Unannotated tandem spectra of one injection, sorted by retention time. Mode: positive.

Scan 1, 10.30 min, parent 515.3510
peakList = [(82.9270, 4), (87.0429, 3), (177.0766, 2), (190.0181, 3), (272.8931, 3), (283.1655, 3), (283.2664, 4), (345.0065, 2), (379.0926, 2), (395.8057, 3), (449.2034, 3), (467.3615, 4), (471.3257, 4), (500.8347, 5), (512.3961, 5), (512.5128, 4), (513.3913, 4), (515.3544, 100)]

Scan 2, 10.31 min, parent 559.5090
peakList = [(87.0445, 20), (183.0625, 10), (184.0724, 10), (283.1466, 12), (332.2843, 10), (344.7408, 23), (376.9850, 10), (411.2817, 10), (448.2469, 11), (454.2677, 11), (515.3082, 14), (540.0264, 9), (547.1859, 11), (556.3604, 14), (556.4266, 12), (557.3243, 11), (557.3611, 12), (559.5153, 100)]

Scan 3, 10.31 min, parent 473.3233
peakList = [(89.0587, 5), (203.0329, 3), (299.1033, 3), (326.9921, 3), (425.3203, 4), (427.2756, 5), (432.3554, 3), (471.3297, 100)]

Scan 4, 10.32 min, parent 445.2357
peakList = [(80.9510, 6), (90.9725, 4), (227.0735, 5), (251.1293, 5), (326.1497, 5), (341.1891, 5), (353.2141, 4), (353.6788, 7), (355.1814, 5), (358.3647, 4), (361.3128, 4), (399.2281, 6), (399.2491, 6), (442.3793, 5), (443.2403, 6), (443.2903, 23), (443.3317, 10), (445.2392, 100)]

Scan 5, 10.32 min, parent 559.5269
peakList = [(133.0876, 8), (171.1373, 8), (209.7547, 11), (253.1441, 8), (282.2747, 9), (322.9743, 8), (337.2238, 12), (415.2277, 11), (457.2824, 6), (462.7807, 6), (479.3249, 6), (503.3067, 6), (515.3344, 9), (516.3253, 7), (556.4507, 11), (557.3691, 10), (557.8828, 9), (559.5196, 100)]

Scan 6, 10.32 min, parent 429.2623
peakList = [(80.9479, 6), (90.9738, 13), (158.9574, 7), (190.9014, 6), (205.1189, 6), (239.1822, 6), (258.1989, 6), (260.1156, 5), (283.0171, 8), (319.3062, 5), (341.2057, 7), (359.1917, 7), (371.0119, 5), (400.1514, 5), (404.9855, 6), (409.0000, 8), (427.2627, 14), (427.3029, 100)]

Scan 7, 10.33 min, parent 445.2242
peakList = [(107.9674, 23), (187.0357, 27), (191.1029, 23), (237.1452, 16), (249.1813, 17), (257.1154, 19), (260.1661, 18), (277.0621, 30), (336.6611, 25), (353.1863, 17), (383.2387, 21), (389.4252, 19), (389.7118, 27), (390.2129, 27), (399.2282, 44), (400.2448, 17), (442.3210, 17), (443.3075, 100)]

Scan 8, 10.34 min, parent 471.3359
peakList = [(106.9590, 4), (195.0617, 4), (199.1569, 5), (207.0747, 3), (217.1915, 4), (305.2471, 3), (311.1393, 3), (334.8065, 6), (336.2524, 3), (370.2256, 5), (429.2785, 4), (468.3134, 4), (468.5429, 5), (469.1971, 3), (469.3587, 2), (471.3309, 100)]

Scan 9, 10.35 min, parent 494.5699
peakList = [(195.0271, 7), (203.1139, 6), (215.0873, 6), (230.0949, 5), (242.2797, 8), (265.0031, 5), (309.8185, 5), (361.1867, 5), (361.2342, 5), (376.2558, 5), (450.9879, 5), (451.0600, 5), (451.9877, 5), (458.8207, 6), (474.0002, 5), (491.5464, 6), (492.5540, 6), (494.5670, 100)]

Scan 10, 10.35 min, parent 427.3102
peakList = [(88.9942, 4), (91.9791, 6), (140.1076, 4), (183.0395, 4), (195.1669, 3), (226.9320, 4), (347.9872, 3), (386.9830, 10), (388.2026, 3), (408.2316, 7), (408.9737, 4), (409.3854, 3), (421.7620, 3), (425.2261, 5), (425.2788, 3), (425.3783, 6), (427.3056, 100)]

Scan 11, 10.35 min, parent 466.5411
peakList = [(107.9643, 64), (158.9641, 45), (183.2166, 100), (219.0961, 61), (233.0458, 45), (255.1230, 39), (263.1573, 59), (349.1695, 61), (360.3038, 59), (377.1895, 43), (380.9773, 45), (406.3250, 59), (422.3450, 75), (425.0078, 68), (432.3168, 82), (450.4514, 48)]

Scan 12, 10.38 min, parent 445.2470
peakList = [(80.9476, 3), (252.1615, 3), (303.2066, 4), (341.1875, 3), (347.1561, 3), (364.9625, 2), (376.9478, 3), (385.2260, 3), (389.7014, 3), (396.9337, 4), (399.2376, 7), (400.2383, 8), (405.1170, 5), (443.1536, 3), (443.2864, 11), (443.3372, 17), (445.2421, 100)]

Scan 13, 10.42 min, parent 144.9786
peakList = [(91.9727, 1), (121.9260, 2), (121.9650, 100), (123.9631, 1), (131.9594, 11), (132.9638, 1), (133.9602, 2), (144.9812, 19)]

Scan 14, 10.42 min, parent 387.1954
peakList = [(136.0451, 4), (219.0518, 3), (245.0858, 3), (320.0004, 3), (329.1613, 3), (340.2113, 3), (340.2943, 3), (341.1887, 8), (370.9713, 2), (384.2947, 3), (385.2222, 4), (385.2574, 29), (385.3037, 7), (387.2009, 100)]

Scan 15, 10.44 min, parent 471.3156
peakList = [(89.0581, 100), (129.9845, 83), (187.0366, 80), (204.9869, 60), (226.9512, 80), (325.1160, 63), (356.1657, 66), (386.9760, 51), (451.1696, 60), (451.3347, 49), (452.3614, 46), (453.3386, 71), (468.4294, 71), (468.4709, 89), (469.3101, 51), (469.4008, 69)]

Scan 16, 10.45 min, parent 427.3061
peakList = [(80.9474, 4), (90.9744, 4), (180.9054, 7), (189.0164, 5), (238.9019, 6), (257.0874, 4), (283.2861, 4), (301.1778, 5), (342.9959, 5), (361.0133, 4), (361.0539, 6), (377.0953, 4), (381.0932, 4), (386.9812, 3), (397.3780, 3), (420.2083, 5), (425.3230, 5), (427.3010, 100)]

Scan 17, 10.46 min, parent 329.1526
peakList = [(165.0482, 3), (191.1821, 5), (270.1974, 5), (283.1100, 5), (283.1518, 4), (295.2298, 5), (329.1550, 100)]

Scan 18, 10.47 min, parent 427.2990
peakList = [(90.9766, 6), (123.0380, 4), (133.0224, 4), (133.1032, 4), (202.9666, 4), (295.0215, 5), (299.1438, 4), (325.0985, 4), (370.9804, 3), (383.2931, 6), (386.9911, 4), (389.0847, 4), (389.1535, 4), (425.2688, 8), (425.3120, 4), (425.3554, 4), (427.3017, 100)]

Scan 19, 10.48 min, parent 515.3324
peakList = [(89.0545, 68), (135.0934, 78), (158.9641, 68), (242.2803, 70), (281.0331, 86), (304.9760, 92), (328.2095, 81), (333.2880, 70), (427.2332, 70), (445.2275, 76), (446.0062, 65), (451.0008, 65), (470.1517, 86), (489.1267, 76), (489.8127, 65), (512.9693, 81), (513.3057, 89), (513.3738, 100)]

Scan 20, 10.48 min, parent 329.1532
peakList = [(85.0275, 45), (85.1062, 91), (90.9756, 100), (95.0459, 53), (124.0856, 51), (158.1037, 44), (160.9849, 58), (207.1212, 51), (239.1471, 40), (263.0933, 47), (277.2119, 33), (327.2648, 55)]

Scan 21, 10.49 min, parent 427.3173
peakList = [(90.9756, 100), (161.1296, 83), (186.9030, 59), (195.0982, 73), (214.1882, 85), (359.9077, 61), (360.9468, 61), (383.0900, 41), (425.2402, 46)]

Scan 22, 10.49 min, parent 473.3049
peakList = [(135.0069, 6), (165.1299, 6), (375.1320, 7), (385.2174, 4), (410.0948, 6), (414.9681, 9), (425.3308, 5), (444.7037, 7), (461.1907, 5), (470.3281, 5), (470.3592, 8), (471.3297, 100)]

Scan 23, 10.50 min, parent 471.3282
peakList = [(190.8955, 6), (211.1291, 6), (232.1935, 7), (246.1070, 8), (261.1569, 5), (300.9502, 7), (328.9681, 8), (353.0370, 6), (387.8150, 7), (389.9161, 8), (400.9331, 5), (400.9786, 6), (428.4883, 12), (428.9785, 6), (468.2498, 10), (469.1590, 7), (469.2034, 9), (471.3309, 100)]

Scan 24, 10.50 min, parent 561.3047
peakList = [(161.0172, 1), (193.9626, 1), (337.2329, 1), (388.8571, 1), (458.2851, 1), (459.2889, 1), (497.0165, 1), (515.3061, 1), (538.8646, 2), (559.3825, 19), (559.5164, 100), (559.5903, 1)]

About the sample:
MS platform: maXis
Study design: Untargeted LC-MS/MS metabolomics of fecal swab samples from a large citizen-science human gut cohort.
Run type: blank
Title: AmericanGut3K dataset
MassIVE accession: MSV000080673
